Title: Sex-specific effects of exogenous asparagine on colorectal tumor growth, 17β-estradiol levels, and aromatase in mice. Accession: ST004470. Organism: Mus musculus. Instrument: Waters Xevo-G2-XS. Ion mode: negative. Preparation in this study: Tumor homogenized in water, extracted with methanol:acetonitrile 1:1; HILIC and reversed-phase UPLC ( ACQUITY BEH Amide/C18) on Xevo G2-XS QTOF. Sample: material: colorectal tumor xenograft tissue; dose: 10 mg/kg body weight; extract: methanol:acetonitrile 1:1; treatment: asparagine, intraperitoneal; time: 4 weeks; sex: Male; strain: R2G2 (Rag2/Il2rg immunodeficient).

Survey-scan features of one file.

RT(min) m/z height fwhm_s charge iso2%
0.55 582.511 3.2e5 2 1 22
0.55 536.505 1.2e5 2 1 -
0.55 596.525 7.2e4 3 1 -
0.55 580.495 4.6e4 2 1 -
0.55 325.076 2.5e4 2 1 -
0.55 534.487 2.1e4 2 1 -
0.55 594.508 1.3e4 2 1 -
0.55 451.304 1.1e4 2 1 -
0.55 207.137 1.0e4 3 1 -
0.56 165.977 3.3e5 2 1 6
0.56 281.247 2.0e5 2 1 -
0.56 401.291 1.4e5 2 1 6
0.56 415.307 1.1e5 2 1 6
0.56 177.091 3.5e4 2 1 -
0.56 447.274 3.0e4 2 1 -
0.56 241.106 3.0e4 2 1 -
0.56 423.273 2.8e4 2 1 -
0.56 461.289 1.6e4 2 1 -
0.56 437.288 1.5e4 2 1 -
0.56 554.477 1.3e4 2 1 -
0.56 285.221 1.0e4 4 1 -
0.56 279.232 2.1e5 2 1 -
0.56 399.275 1.4e5 2 1 -
0.56 195.137 1.4e5 2 1 -
0.56 413.290 1.2e5 2 1 -
0.56 653.300 8.5e4 2 1 6
0.57 239.126 1.2e5 2 1 -
0.57 209.989 3.4e4 3 1 -
0.57 207.010 2.3e4 3 1 -
0.57 253.215 1.7e4 4 - -
0.57 325.309 1.5e4 3 1 -
0.57 110.975 6.7e4 4 1 4
0.58 599.500 1.0e5 3 1 21
0.58 597.484 1.5e4 2 - -
0.59 709.608 2.6e4 3 1 -
0.59 711.622 1.8e4 3 1 28
0.59 283.263 2.0e4 3 1 -
0.59 474.360 1.8e4 2 1 -
0.60 251.059 5.9e4 3 - -
0.60 138.019 4.9e4 3 1 -
0.60 472.346 2.2e4 2 1 -
0.60 185.026 1.9e4 4 1 -
0.60 495.308 1.8e4 2 1 -
0.60 512.299 1.5e4 2 1 -
0.60 252.060 1.2e4 3 - -
0.60 435.249 2.1e5 2 1 3
0.60 277.180 1.1e4 3 - -
0.60 498.244 1.0e4 2 - -
0.60 297.278 1.0e4 2 1 -
0.61 188.037 1.6e4 3 1 -
0.61 444.313 1.5e4 2 1 -
0.61 446.327 1.0e4 2 - -
0.61 150.000 5.0e5 2 1 3
0.61 121.028 9.1e4 2 1 -
0.61 434.236 2.4e4 2 - -
0.61 241.214 2.3e4 3 1 -
0.61 393.372 2.2e4 2 1 -
0.61 391.357 2.1e4 1 1 -
0.61 395.386 1.2e4 2 1 -
0.61 171.137 1.0e4 2 - -
0.62 365.342 1.3e5 2 1 -
0.62 359.295 7.8e4 2 1 -
0.62 363.326 5.2e4 2 1 -
0.62 367.357 4.2e4 2 1 -
0.62 775.525 2.4e4 2 1 -
0.62 773.508 2.2e4 2 1 -
0.62 410.236 2.2e4 2 1 -
0.62 416.284 2.0e4 2 1 -
0.62 418.296 1.4e4 2 - -
0.62 361.307 1.1e4 2 - -
0.62 269.210 1.1e4 1 - -
0.62 771.493 1.1e4 2 1 -
0.62 337.312 2.1e5 1 1 -
0.62 749.511 1.1e5 2 1 -
0.62 335.295 1.0e5 2 1 -
0.62 747.496 1.0e5 2 1 -
0.62 355.264 6.3e4 2 1 -
0.62 333.276 5.7e4 2 1 -
0.62 357.278 4.5e4 2 1 -
0.62 339.323 2.6e4 1 1 -
0.62 777.539 1.4e4 2 1 -
0.63 331.263 1.2e6 1 1 -
0.63 388.253 2.0e5 2 1 -
0.63 751.526 1.5e5 2 1 -
0.63 390.268 1.4e5 2 1 4
0.63 137.023 1.1e5 2 - -
0.63 753.541 9.5e4 2 1 -
0.63 755.556 4.4e4 2 1 14
0.63 93.033 2.9e4 2 - -
0.63 721.477 2.1e4 2 1 -
0.63 228.068 1.4e4 2 - -
0.63 254.981 1.4e4 6 - -
0.63 683.502 1.3e4 2 1 -
0.63 199.132 1.0e4 2 - -
0.63 725.513 1.5e6 1 1 -
0.63 727.528 1.4e6 1 1 18
0.63 309.280 8.0e5 2 1 2
0.63 723.496 5.5e5 2 1 -
0.63 386.237 5.1e4 2 1 -
0.63 725.784 3.5e4 1 - -
0.63 727.801 3.3e4 1 - -
0.63 309.597 2.6e4 1 - -
0.63 701.987 2.5e4 1 - -
0.63 295.263 1.8e4 2 - -
0.63 657.491 1.1e4 2 1 -
0.63 713.510 1.1e4 2 1 -
0.64 699.497 2.6e6 1 1 -
0.64 701.510 2.4e6 1 1 6
0.64 305.246 1.5e6 2 1 -
0.64 329.246 7.3e5 3 1 -
0.64 307.264 4.0e5 3 1 -
0.64 697.481 1.9e5 1 1 -
0.64 699.765 9.8e4 1 - -
0.64 305.561 9.3e4 2 - -
0.64 701.781 8.1e4 1 - -
0.64 307.583 5.0e4 2 - -
0.64 607.472 4.4e4 1 1 23
0.64 699.976 4.4e4 1 - -
0.64 306.521 3.7e4 2 - -
0.64 306.645 2.7e4 2 - -
0.64 299.200 2.2e4 3 1 -
0.64 840.742 1.2e4 3 1 -
0.64 171.011 1.1e4 3 - -
0.64 633.486 1.0e4 2 1 -
0.64 304.238 3.5e6 2 - -
0.64 673.482 1.2e6 2 1 17
0.64 303.408 6.2e5 3 - -
0.64 304.413 4.4e5 2 - -
0.64 304.553 2.1e5 2 - -
0.64 362.237 1.7e5 2 1 4
0.64 671.464 1.6e5 2 1 -
0.64 259.242 1.1e5 3 1 -
0.64 673.742 4.0e4 1 - -
0.64 405.010 2.5e4 2 1 11
0.64 395.243 2.4e4 2 1 -
0.64 631.471 2.0e4 4 1 -
0.64 205.194 1.0e4 2 - -
0.65 279.235 5.5e6 3 - -
0.65 281.251 5.2e6 3 1 18
0.65 327.233 3.7e6 3 1 -
0.65 301.217 3.4e5 2 1 -
0.65 281.553 2.3e5 3 - -
0.65 327.558 6.5e4 2 1 -
0.65 283.567 6.4e4 2 - -
0.65 645.448 5.3e4 3 1 -
0.65 360.220 1.7e4 2 1 -
0.65 653.453 1.4e4 3 1 -
0.65 280.235 2.1e6 3 - -
0.65 279.537 2.1e5 3 - -
0.65 282.423 1.4e5 4 - -
0.65 280.541 9.8e4 2 - -
0.65 282.557 9.5e4 2 - -
0.65 647.466 8.6e4 3 1 11
0.65 279.708 5.1e4 2 - -
0.65 267.231 3.1e4 3 - -
0.65 269.247 1.7e4 3 - -
0.65 629.455 1.5e4 4 1 -
0.66 193.088 1.6e5 2 1 -
0.66 255.232 3.3e6 3 1 2
0.66 277.217 1.2e6 2 1 -
0.66 256.398 6.5e4 2 - -
0.66 256.523 1.7e4 2 - -
0.67 253.218 2.4e6 2 1 -
0.67 459.252 3.3e4 2 1 -
0.67 461.267 2.4e4 2 1 -
0.67 605.454 1.3e4 3 1 -
0.67 633.500 1.2e4 2 1 -
0.67 507.250 1.0e4 2 1 -
0.67 581.454 1.0e4 3 1 -
0.67 267.114 4.1e4 2 1 -
0.67 483.253 3.8e4 3 1 12
0.67 254.386 2.2e4 2 - -
0.67 635.519 1.4e4 3 1 -
0.67 561.486 1.3e4 4 1 -
0.67 334.206 1.2e4 2 - -
0.68 185.117 4.1e4 2 1 -
0.68 241.217 3.9e4 2 1 -
0.68 583.471 1.2e4 4 1 -
0.68 619.430 1.1e4 3 1 24
0.68 559.472 1.0e4 4 1 -
0.68 227.203 7.4e5 2 1 -
0.69 225.186 1.8e5 2 1 -
0.69 249.184 1.8e4 3 - -
0.69 263.021 1.2e4 4 - -
0.69 916.650 1.1e4 2 1 25
0.70 865.502 2.8e6 2 1 -
0.70 865.802 9.7e4 2 1 10
0.70 866.036 3.6e4 2 - -
0.70 866.189 1.3e4 1 - -
0.70 914.637 1.3e4 2 1 -
0.70 843.518 6.8e5 2 1 -
0.70 888.623 6.5e5 2 1 -
0.70 886.609 3.0e5 2 1 -
0.70 869.530 2.5e5 2 1 22
0.70 223.168 2.0e5 2 1 -
0.71 841.503 9.3e5 2 1 -
0.71 845.530 4.0e5 2 1 24
0.71 860.591 4.8e4 2 1 -
0.71 862.606 4.7e4 2 1 -
0.71 839.485 1.4e4 2 1 -
